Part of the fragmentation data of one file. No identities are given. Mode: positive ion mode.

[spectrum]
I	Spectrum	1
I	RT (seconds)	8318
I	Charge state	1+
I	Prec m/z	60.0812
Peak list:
44.0500[1.00];45.0578[0.17];60.0813[0.17];43.0187[0.05]

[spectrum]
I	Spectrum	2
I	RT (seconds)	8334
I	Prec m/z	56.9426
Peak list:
56.9421[1.00];54.9372[0.09]

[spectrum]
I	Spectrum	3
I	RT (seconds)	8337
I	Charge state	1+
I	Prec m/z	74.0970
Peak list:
46.0655[1.00];44.0502[0.35];74.0965[0.26];45.0579[0.07]

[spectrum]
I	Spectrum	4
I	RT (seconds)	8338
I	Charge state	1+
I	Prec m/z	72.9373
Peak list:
72.9371[1.00];55.9345[0.95];45.0339[0.19];41.0389[0.12];
43.0187[0.05];58.0408[0.04];43.0356[0.04];42.0335[0.03];
44.0502[0.03]

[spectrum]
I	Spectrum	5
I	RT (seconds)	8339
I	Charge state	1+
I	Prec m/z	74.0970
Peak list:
46.0654[1.00];44.0498[0.24];74.0966[0.13];45.0577[0.07]

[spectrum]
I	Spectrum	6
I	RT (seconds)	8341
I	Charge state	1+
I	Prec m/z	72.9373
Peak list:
55.9349[1.00];72.9371[0.78];45.0342[0.11];43.0178[0.07];
44.0503[0.06];55.0553[0.05];45.0525[0.04]

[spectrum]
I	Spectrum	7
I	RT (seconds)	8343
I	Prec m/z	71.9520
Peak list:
71.9518[1.00];44.0498[0.25];55.9347[0.19];42.0343[0.09];
55.9578[0.09];57.0565[0.07];69.9354[0.03];44.5889[0.01]

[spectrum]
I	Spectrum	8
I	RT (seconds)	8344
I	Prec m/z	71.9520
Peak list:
71.9519[1.00];55.9356[0.20];44.0496[0.12];42.0345[0.12];
55.9572[0.11];42.0466[0.08];56.0470[0.04];41.0379[0.03];
57.0554[0.02];70.0633[0.02];40.0177[0.01]

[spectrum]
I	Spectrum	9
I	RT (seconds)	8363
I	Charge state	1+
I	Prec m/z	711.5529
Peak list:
343.2253[1.00];279.1949[0.43];74.0975[0.38];46.0649[0.36];
327.2264[0.32];344.2241[0.30];325.2067[0.23];457.3172[0.20];
75.1001[0.18];666.4497[0.15];565.0469[0.10];693.4274[0.10];
407.3292[0.10];142.9182[0.10];646.9611[0.09];609.3684[0.08];
565.8411[0.07];495.7663[0.06];344.2590[0.06];663.8763[0.06]

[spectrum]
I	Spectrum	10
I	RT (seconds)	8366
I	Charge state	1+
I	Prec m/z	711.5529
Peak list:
343.2227[1.00];74.0956[0.39];327.2319[0.33];643.7505[0.29];
665.7469[0.23];679.1168[0.23];609.6912[0.19];123.0617[0.19];
297.2935[0.16];401.1418[0.16];109.1005[0.15];326.2085[0.13];
344.2201[0.13];354.9654[0.13];575.8130[0.11];353.2599[0.09];
548.9608[0.09];344.0849[0.09];666.4469[0.08]

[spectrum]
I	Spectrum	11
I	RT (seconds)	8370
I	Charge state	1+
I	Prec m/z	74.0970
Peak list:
46.0655[1.00];44.0498[0.31];74.0968[0.17]

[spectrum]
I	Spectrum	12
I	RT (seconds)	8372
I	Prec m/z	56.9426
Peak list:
56.9422[1.00];41.0383[0.08]

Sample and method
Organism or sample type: Homo sapiens
MS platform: 6545 Q-TOF LC/MS
Dose: 15 uL injection
Study: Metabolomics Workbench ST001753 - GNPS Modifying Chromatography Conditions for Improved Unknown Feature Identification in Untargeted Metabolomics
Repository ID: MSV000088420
